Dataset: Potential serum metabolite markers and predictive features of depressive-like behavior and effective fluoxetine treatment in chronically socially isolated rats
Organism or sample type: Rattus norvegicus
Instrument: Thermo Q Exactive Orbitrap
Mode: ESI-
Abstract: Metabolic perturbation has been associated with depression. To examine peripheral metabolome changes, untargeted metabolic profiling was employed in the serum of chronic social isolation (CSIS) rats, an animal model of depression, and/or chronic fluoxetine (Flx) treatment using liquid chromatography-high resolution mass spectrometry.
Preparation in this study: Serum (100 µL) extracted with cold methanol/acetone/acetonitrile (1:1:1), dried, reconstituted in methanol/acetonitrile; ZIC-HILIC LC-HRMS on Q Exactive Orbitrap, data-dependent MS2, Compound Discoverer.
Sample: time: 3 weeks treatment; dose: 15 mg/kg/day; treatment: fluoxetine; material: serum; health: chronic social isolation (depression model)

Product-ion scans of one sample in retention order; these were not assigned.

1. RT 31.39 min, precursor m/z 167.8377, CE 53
BEGIN PEAKS
51.0362;533
62.6938;567
63.2029;463
132.8697;1000
159.3231;594
END PEAKS

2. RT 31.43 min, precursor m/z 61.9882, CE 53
BEGIN PEAKS
61.9883;1000
END PEAKS

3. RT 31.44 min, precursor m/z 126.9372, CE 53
BEGIN PEAKS
50.8355;346
51.8331;368
52.8503;405
57.1038;371
59.5955;350
67.5276;357
82.9462;1000
97.5214;379
102.4036;430
108.1565;457
122.1516;502
123.6676;477
END PEAKS

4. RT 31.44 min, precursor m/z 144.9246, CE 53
BEGIN PEAKS
52.3528;722
60.8778;746
71.2123;837
71.2391;802
75.7395;760
98.0978;1000
104.1652;898
116.0448;785
END PEAKS

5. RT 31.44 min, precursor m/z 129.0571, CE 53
BEGIN PEAKS
63.1970;1000
85.8835;851
END PEAKS

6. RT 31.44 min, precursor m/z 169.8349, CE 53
BEGIN PEAKS
52.0774;332
72.0995;369
101.8524;393
134.8665;1000
END PEAKS

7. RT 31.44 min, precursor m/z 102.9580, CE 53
BEGIN PEAKS
50.5651;676
53.6760;762
62.6810;782
64.4570;1000
67.4681;866
68.8238;810
80.3471;966
91.9748;957
END PEAKS

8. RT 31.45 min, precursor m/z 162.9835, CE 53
BEGIN PEAKS
61.9884;879
63.1934;797
71.9463;1000
85.1674;943
109.5830;870
140.7668;858
END PEAKS

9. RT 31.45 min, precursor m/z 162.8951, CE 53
BEGIN PEAKS
53.9802;676
58.2489;971
66.5830;910
92.3841;1000
96.0940;915
END PEAKS

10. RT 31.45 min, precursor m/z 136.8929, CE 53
BEGIN PEAKS
52.8970;383
93.0352;722
136.8935;1000
END PEAKS

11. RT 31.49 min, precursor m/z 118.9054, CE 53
BEGIN PEAKS
55.1806;807
58.1522;713
71.0627;798
88.4443;1000
END PEAKS

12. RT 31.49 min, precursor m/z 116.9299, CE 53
BEGIN PEAKS
68.4517;144
72.7387;190
84.7514;146
93.9462;127
97.2698;137
99.9269;1000
102.4546;155
104.6897;141
116.9304;844
END PEAKS

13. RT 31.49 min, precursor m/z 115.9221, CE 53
BEGIN PEAKS
68.4339;1000
75.6644;889
END PEAKS

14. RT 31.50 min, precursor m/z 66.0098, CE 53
BEGIN PEAKS
66.0098;1000
END PEAKS

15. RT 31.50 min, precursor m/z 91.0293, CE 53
BEGIN PEAKS
50.6767;717
52.8551;777
54.4231;861
86.6191;1000
END PEAKS

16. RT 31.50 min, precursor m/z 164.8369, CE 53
BEGIN PEAKS
60.8859;592
91.9739;902
95.9627;758
164.8370;1000
END PEAKS

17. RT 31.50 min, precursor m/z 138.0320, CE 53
BEGIN PEAKS
50.9278;553
62.0269;686
87.8671;795
91.9765;1000
97.1070;783
126.0304;797
END PEAKS

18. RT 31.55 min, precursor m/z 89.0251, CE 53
BEGIN PEAKS
71.0138;32
83.9732;8
87.0092;18
89.0250;1000
END PEAKS

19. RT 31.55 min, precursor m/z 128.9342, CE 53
BEGIN PEAKS
50.5645;851
65.2820;878
75.4807;950
108.0660;935
119.5390;992
123.2316;1000
END PEAKS

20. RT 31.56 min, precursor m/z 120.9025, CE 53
BEGIN PEAKS
51.1301;818
56.4188;913
70.3747;945
86.1211;909
96.1808;1000
117.8674;919
END PEAKS

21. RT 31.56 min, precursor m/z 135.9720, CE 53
BEGIN PEAKS
57.9309;941
60.0353;910
95.9690;951
104.0143;1000
END PEAKS

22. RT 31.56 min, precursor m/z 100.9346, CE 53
BEGIN PEAKS
91.9756;833
94.1142;680
100.9348;1000
END PEAKS

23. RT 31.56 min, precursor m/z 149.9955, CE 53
BEGIN PEAKS
79.1121;791
87.9408;851
122.1262;909
146.9788;1000
END PEAKS

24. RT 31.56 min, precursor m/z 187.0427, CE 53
BEGIN PEAKS
50.8039;524
62.5361;647
115.0217;1000
125.7129;699
180.4529;727
182.1083;715
187.0424;936
END PEAKS

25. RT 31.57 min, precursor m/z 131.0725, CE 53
BEGIN PEAKS
66.5979;866
68.5646;895
71.7737;858
77.8421;899
101.7977;1000
END PEAKS

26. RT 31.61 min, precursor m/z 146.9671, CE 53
BEGIN PEAKS
61.9883;1000
END PEAKS

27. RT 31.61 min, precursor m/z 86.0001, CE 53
BEGIN PEAKS
55.2037;736
57.1466;815
58.0876;896
61.9513;1000
64.5344;848
66.5725;875
66.8461;864
71.6813;902
END PEAKS

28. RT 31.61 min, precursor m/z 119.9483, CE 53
BEGIN PEAKS
61.9882;1000
82.2666;33
105.2382;31
END PEAKS

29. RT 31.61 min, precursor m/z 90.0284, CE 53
BEGIN PEAKS
53.1182;177
72.3796;173
77.0053;186
79.1096;167
90.0285;1000
END PEAKS

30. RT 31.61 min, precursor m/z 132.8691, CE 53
BEGIN PEAKS
58.7633;181
71.3242;174
86.0672;187
91.1568;181
104.1208;168
132.8693;1000
END PEAKS

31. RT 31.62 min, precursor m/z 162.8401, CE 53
BEGIN PEAKS
54.1505;385
54.8915;499
55.6255;427
63.5942;408
67.3443;412
162.8399;1000
END PEAKS

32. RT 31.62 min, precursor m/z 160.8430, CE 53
BEGIN PEAKS
51.0158;221
60.4516;266
73.7670;253
75.3470;267
139.8306;313
160.8434;1000
END PEAKS

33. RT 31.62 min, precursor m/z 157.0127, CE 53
BEGIN PEAKS
52.7197;812
100.7165;1000
112.2743;812
142.5741;847
END PEAKS

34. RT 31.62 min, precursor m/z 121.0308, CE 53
BEGIN PEAKS
53.5350;427
87.5232;481
91.9755;595
121.0310;1000
END PEAKS

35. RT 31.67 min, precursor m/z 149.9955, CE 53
BEGIN PEAKS
71.3631;626
102.8105;662
114.6782;745
125.6689;785
149.9938;1000
END PEAKS

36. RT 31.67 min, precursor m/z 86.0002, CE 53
BEGIN PEAKS
54.6008;257
63.6197;238
63.7856;261
72.9145;253
77.6068;261
82.8454;291
86.0001;1000
END PEAKS

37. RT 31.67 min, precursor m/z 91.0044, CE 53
BEGIN PEAKS
84.1904;970
84.5229;1000
END PEAKS

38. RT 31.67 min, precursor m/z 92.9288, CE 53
BEGIN PEAKS
65.0146;1000
92.9289;600
END PEAKS

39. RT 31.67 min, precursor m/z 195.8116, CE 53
BEGIN PEAKS
56.1749;266
58.6172;219
59.1374;220
63.6096;222
67.3654;238
77.1100;244
82.3752;230
122.3039;260
160.8430;1000
169.6327;254
END PEAKS

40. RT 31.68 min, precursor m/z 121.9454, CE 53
BEGIN PEAKS
51.0396;162
61.9882;1000
64.9244;143
73.0340;136
END PEAKS

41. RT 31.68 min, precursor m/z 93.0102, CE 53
BEGIN PEAKS
57.0341;445
65.0144;1000
93.0102;856
END PEAKS

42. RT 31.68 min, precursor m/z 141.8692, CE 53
BEGIN PEAKS
54.1755;738
58.4739;874
103.0403;838
137.2121;1000
137.5355;887
END PEAKS

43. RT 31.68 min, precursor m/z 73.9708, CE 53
BEGIN PEAKS
53.5078;739
54.5296;852
56.6378;788
61.0785;1000
END PEAKS

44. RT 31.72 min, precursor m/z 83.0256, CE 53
BEGIN PEAKS
52.8109;186
54.1687;175
69.8914;265
83.0255;1000
END PEAKS

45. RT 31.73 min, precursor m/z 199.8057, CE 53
BEGIN PEAKS
58.7216;640
71.2853;747
71.8679;663
73.4222;717
82.3432;731
121.6957;706
144.2289;754
146.5613;862
161.4579;832
162.8400;1000
END PEAKS

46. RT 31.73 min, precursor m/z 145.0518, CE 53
BEGIN PEAKS
50.1367;586
51.7972;773
59.8797;768
79.1385;881
99.3817;848
104.8716;1000
131.9865;854
END PEAKS

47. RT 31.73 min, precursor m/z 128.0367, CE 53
BEGIN PEAKS
91.9744;1000
97.1908;617
END PEAKS

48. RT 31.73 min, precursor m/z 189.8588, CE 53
BEGIN PEAKS
52.1975;438
62.3731;555
62.6024;453
64.0890;636
73.4707;590
77.5448;527
77.8463;533
83.7442;473
91.9743;1000
113.2381;591
145.0890;609
END PEAKS

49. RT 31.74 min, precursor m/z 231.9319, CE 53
BEGIN PEAKS
53.0472;571
61.9622;542
61.9883;750
66.0309;470
91.9742;1000
END PEAKS

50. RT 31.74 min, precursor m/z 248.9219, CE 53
BEGIN PEAKS
52.1447;666
67.3451;843
70.1426;756
71.9697;755
75.9216;719
88.4784;881
90.1874;1000
95.5461;771
114.2916;765
117.4302;780
196.2006;779
205.6743;842
END PEAKS

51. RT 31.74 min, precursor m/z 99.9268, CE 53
BEGIN PEAKS
60.1424;625
68.7876;584
86.0647;641
99.9266;1000
END PEAKS

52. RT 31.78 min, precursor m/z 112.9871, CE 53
BEGIN PEAKS
52.0765;82
56.9015;94
68.9958;1000
END PEAKS

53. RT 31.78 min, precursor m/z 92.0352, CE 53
BEGIN PEAKS
52.6206;266
65.3222;244
75.7105;293
80.0160;288
92.0352;1000
END PEAKS

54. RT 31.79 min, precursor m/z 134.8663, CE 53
BEGIN PEAKS
84.0739;159
87.0119;160
99.9268;463
134.8667;1000
END PEAKS

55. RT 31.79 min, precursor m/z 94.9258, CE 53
BEGIN PEAKS
51.3884;758
51.7349;748
56.2988;776
57.3352;802
57.4425;780
94.9257;1000
END PEAKS

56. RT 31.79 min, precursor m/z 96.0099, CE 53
BEGIN PEAKS
50.0032;708
67.0069;434
68.0143;1000
84.9390;483
96.0103;766
END PEAKS

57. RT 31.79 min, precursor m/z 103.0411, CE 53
BEGIN PEAKS
52.5202;778
59.0133;958
59.1403;832
65.9477;754
84.5940;879
91.9733;1000
END PEAKS

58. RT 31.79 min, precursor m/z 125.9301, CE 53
BEGIN PEAKS
52.1911;687
53.3762;727
58.6027;709
62.4571;703
62.7697;694
66.9113;787
67.6589;823
69.6671;804
72.1127;766
91.9736;1000
99.7813;778
END PEAKS

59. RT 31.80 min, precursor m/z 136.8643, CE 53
BEGIN PEAKS
64.2587;666
77.7403;1000
88.0309;759
93.0354;882
END PEAKS

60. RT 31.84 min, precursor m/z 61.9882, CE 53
BEGIN PEAKS
61.9883;1000
END PEAKS
